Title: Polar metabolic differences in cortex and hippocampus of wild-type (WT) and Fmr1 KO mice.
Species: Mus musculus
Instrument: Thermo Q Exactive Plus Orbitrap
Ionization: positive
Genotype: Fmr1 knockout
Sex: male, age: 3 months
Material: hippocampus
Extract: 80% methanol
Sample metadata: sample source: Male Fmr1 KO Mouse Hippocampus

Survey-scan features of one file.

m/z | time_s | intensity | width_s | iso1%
211.069 | 362 | 7.2e5 | 22 | 13
138.055 | 363 | 2.0e7 | 19 | 8
512.174 | 363 | 6.3e5 | 17 | 24
98.985 | 366 | 1.1e6 | 103 | -
130.159 | 368 | 1.3e6 | 84 | -
245.161 | 368 | 1.2e6 | 23 | -
132.102 | 368 | 7.4e5 | 23 | -
282.119 | 369 | 2.6e6 | 20 | 15
144.982 | 369 | 1.8e6 | 6 | -
146.980 | 369 | 8.5e5 | 7 | -
139.050 | 373 | 6.5e5 | 19 | -
112.051 | 375 | 2.2e7 | 20 | 5
487.178 | 375 | 9.1e6 | 17 | 19
244.093 | 375 | 6.4e6 | 19 | 10
266.074 | 375 | 1.8e6 | 25 | 12
157.061 | 375 | 1.7e6 | 9 | -
113.000 | 375 | 1.2e6 | 22 | -
149.023 | 375 | 1.2e6 | 156 | -
224.128 | 378 | 2.1e6 | 232 | -
170.092 | 379 | 1.4e6 | 9 | -
171.149 | 381 | 4.1e6 | 30 | -
157.079 | 381 | 3.1e6 | 6 | 7
215.154 | 381 | 2.0e6 | 6 | 13
155.154 | 381 | 1.9e6 | 6 | 9
111.092 | 381 | 1.6e6 | 116 | -
185.111 | 381 | 1.2e6 | 6 | -
224.113 | 382 | 1.3e6 | 28 | 9
148.097 | 382 | 1.0e6 | 23 | 8
104.071 | 385 | 3.9e6 | 17 | 4
123.055 | 385 | 1.9e6 | 6 | -
116.071 | 388 | 1.9e6 | 4 | -
204.087 | 389 | 1.0e6 | 39 | 10
130.086 | 392 | 4.0e6 | 19 | 6
244.079 | 392 | 1.8e6 | 20 | 8
152.057 | 392 | 1.5e6 | 7 | -
124.087 | 392 | 8.3e5 | 25 | -
123.055 | 394 | 2.0e6 | 17 | -
84.081 | 394 | 8.6e5 | 20 | -
72.081 | 395 | 6.2e6 | 6 | 5
170.092 | 395 | 4.6e6 | 20 | -
113.108 | 397 | 2.5e6 | 55 | -
215.154 | 397 | 8.3e5 | 9 | -
166.072 | 398 | 1.1e6 | 20 | 7
116.071 | 400 | 3.8e7 | 7 | -
152.057 | 400 | 4.4e6 | 7 | -
74.097 | 402 | 3.6e6 | 74 | -
152.057 | 405 | 6.4e6 | 16 | 5
114.066 | 405 | 1.4e6 | 59 | 5
70.066 | 407 | 4.7e6 | 10 | -
284.099 | 407 | 3.5e6 | 20 | 11
306.080 | 407 | 3.2e6 | 25 | -
322.054 | 407 | 1.9e6 | 25 | 12
144.982 | 407 | 9.8e5 | 6 | -
198.089 | 410 | 5.0e6 | 23 | 7
241.154 | 411 | 3.8e6 | 26 | 14
160.097 | 411 | 6.9e5 | 20 | -
70.066 | 413 | 5.8e6 | 13 | 7
116.071 | 414 | 9.3e7 | 16 | 6
170.092 | 414 | 4.4e6 | 7 | 8
171.149 | 414 | 3.9e6 | 76 | -
146.117 | 415 | 7.8e6 | 7 | -
136.076 | 415 | 3.5e6 | 9 | -
231.170 | 415 | 2.4e6 | 25 | 11
74.097 | 420 | 3.3e6 | 13 | -
182.081 | 421 | 1.1e7 | 17 | 10
165.054 | 421 | 3.5e6 | 19 | 11
113.108 | 421 | 1.9e6 | 23 | -
123.044 | 421 | 1.7e6 | 19 | 10
157.079 | 421 | 1.6e6 | 14 | -
250.051 | 421 | 7.1e5 | 84 | -
136.076 | 423 | 4.7e6 | 12 | 9
229.154 | 423 | 1.8e6 | 19 | 12
143.081 | 423 | 1.3e6 | 19 | -
234.077 | 423 | 1.3e6 | 85 | 9
119.049 | 423 | 1.2e6 | 19 | 9
147.044 | 423 | 9.6e5 | 20 | 12
91.055 | 423 | 9.3e5 | 23 | 9
146.165 | 423 | 9.2e5 | 126 | -
134.081 | 423 | 6.4e5 | 17 | -
190.144 | 424 | 7.3e5 | 23 | -
119.086 | 426 | 6.3e5 | 14 | -
185.111 | 427 | 8.8e5 | 19 | -
161.092 | 427 | 7.0e5 | 16 | -
122.081 | 428 | 2.5e6 | 19 | 6
175.108 | 428 | 2.4e6 | 10 | -
146.081 | 428 | 2.3e6 | 20 | 9
162.102 | 428 | 6.8e5 | 23 | -
162.112 | 434 | 4.2e8 | 22 | 8
160.133 | 434 | 3.3e7 | 22 | 8
385.128 | 434 | 1.6e6 | 19 | 17
103.039 | 434 | 6.9e5 | 19 | -
146.117 | 436 | 3.8e7 | 20 | 0
147.121 | 436 | 3.2e6 | 23 | 5
116.071 | 436 | 2.0e6 | 13 | -
163.109 | 436 | 1.3e6 | 24 | -
102.092 | 436 | 1.2e6 | 24 | -
74.097 | 438 | 2.9e6 | 7 | -
162.106 | 440 | 2.1e6 | 23 | 12
175.108 | 441 | 5.9e6 | 16 | 7
123.055 | 444 | 2.1e6 | 55 | -
87.045 | 444 | 6.7e5 | 49 | -
88.076 | 446 | 3.0e6 | 40 | -
166.053 | 446 | 7.5e5 | 16 | -
574.094 | 449 | 3.2e6 | 23 | 18
104.071 | 450 | 1.7e6 | 39 | -
247.058 | 451 | 1.0e6 | 16 | -
98.985 | 453 | 1.3e6 | 38 | -
176.092 | 453 | 6.5e5 | 16 | -
113.108 | 454 | 1.8e6 | 43 | -
241.129 | 456 | 2.4e6 | 16 | 11
277.089 | 457 | 1.1e6 | 15 | 10
201.016 | 457 | 1.0e6 | 17 | -
205.068 | 462 | 1.7e6 | 15 | -
185.111 | 466 | 1.1e6 | 6 | -
215.154 | 466 | 8.8e5 | 6 | -
191.103 | 467 | 2.9e6 | 13 | 10
380.112 | 467 | 2.8e6 | 19 | 15
666.132 | 469 | 1.3e6 | 16 | 25
336.087 | 470 | 1.9e6 | 10 | -
280.092 | 470 | 1.4e6 | 14 | 11
332.095 | 470 | 1.3e6 | 16 | 13
104.107 | 472 | 7.7e6 | 9 | 7
174.087 | 472 | 1.2e6 | 14 | -
255.145 | 472 | 1.1e6 | 14 | -
74.097 | 473 | 7.6e6 | 36 | -
157.079 | 473 | 4.6e6 | 6 | -
274.092 | 473 | 3.9e6 | 14 | 11
310.113 | 473 | 3.2e6 | 13 | 13
158.096 | 473 | 3.1e6 | 6 | -
155.154 | 473 | 2.7e6 | 6 | -
292.102 | 473 | 2.5e6 | 14 | 13
86.097 | 473 | 2.3e6 | 7 | -
185.111 | 473 | 1.8e6 | 7 | -
362.083 | 473 | 1.6e6 | 13 | 10
258.124 | 473 | 1.4e6 | 19 | -
74.061 | 473 | 1.1e6 | 9 | -
114.066 | 475 | 4.9e6 | 7 | -
184.073 | 475 | 9.7e5 | 20 | -
258.110 | 476 | 2.0e8 | 19 | 8
120.066 | 476 | 4.9e6 | 14 | 7
102.055 | 476 | 1.5e6 | 14 | -
110.072 | 476 | 1.2e6 | 14 | -
259.107 | 478 | 8.1e5 | 17 | -
515.212 | 478 | 7.1e5 | 10 | -
104.107 | 479 | 7.6e6 | 10 | -
118.086 | 479 | 6.0e6 | 31 | -
156.077 | 479 | 4.1e6 | 13 | -
157.079 | 479 | 2.3e6 | 7 | -
155.154 | 479 | 1.5e6 | 9 | -
132.057 | 479 | 1.5e6 | 18 | -
284.106 | 479 | 8.2e5 | 20 | -
370.052 | 479 | 6.8e5 | 21 | -
136.062 | 480 | 2.0e6 | 26 | -
132.090 | 480 | 1.7e6 | 9 | -
343.164 | 480 | 9.8e5 | 14 | -
746.301 | 480 | 7.6e5 | 10 | -
90.055 | 482 | 3.2e7 | 9 | -
348.070 | 483 | 3.8e7 | 26 | 10
133.074 | 483 | 1.8e7 | 6 | -
132.071 | 483 | 1.2e7 | 16 | -
132.069 | 483 | 4.9e6 | 28 | -
389.179 | 483 | 3.6e6 | 16 | 16
695.132 | 483 | 8.1e5 | 10 | -
332.561 | 483 | 7.0e5 | 17 | 23
479.139 | 485 | 2.3e6 | 23 | 17
132.086 | 486 | 2.8e6 | 14 | -
132.066 | 486 | 2.4e6 | 10 | -
132.061 | 487 | 2.8e6 | 18 | -
132.081 | 489 | 1.1e7 | 27 | -
132.027 | 489 | 1.9e6 | 26 | -
133.080 | 490 | 7.7e7 | 9 | -
114.067 | 490 | 1.6e7 | 14 | -
132.092 | 490 | 4.8e6 | 10 | -
132.064 | 490 | 1.7e6 | 21 | -
90.055 | 492 | 4.0e7 | 14 | 4
132.082 | 492 | 1.3e7 | 28 | -
132.125 | 492 | 1.9e6 | 14 | -
133.080 | 493 | 8.2e7 | 6 | 2
263.146 | 493 | 2.7e7 | 21 | 9
133.074 | 493 | 2.1e7 | 11 | 5
132.072 | 493 | 1.2e7 | 21 | -
130.050 | 493 | 6.4e6 | 6 | -
136.048 | 493 | 7.0e5 | 7 | -
90.055 | 495 | 3.8e7 | 10 | 4
114.066 | 495 | 1.7e7 | 18 | 6
132.077 | 496 | 1.9e9 | 30 | 0
84.045 | 496 | 4.2e6 | 6 | -
87.056 | 496 | 9.8e5 | 33 | -
664.116 | 497 | 2.0e6 | 30 | -
264.143 | 497 | 8.0e5 | 20 | -
132.072 | 499 | 1.4e7 | 18 | -
132.085 | 499 | 3.5e6 | 26 | -
132.059 | 499 | 3.0e6 | 10 | -
217.129 | 499 | 1.1e6 | 18 | -
133.080 | 500 | 8.2e7 | 13 | -
132.062 | 500 | 4.2e6 | 20 | -
132.094 | 500 | 3.2e6 | 18 | -
115.050 | 500 | 9.5e5 | 30 | -
101.071 | 503 | 2.8e6 | 7 | -
132.063 | 503 | 2.4e6 | 10 | -
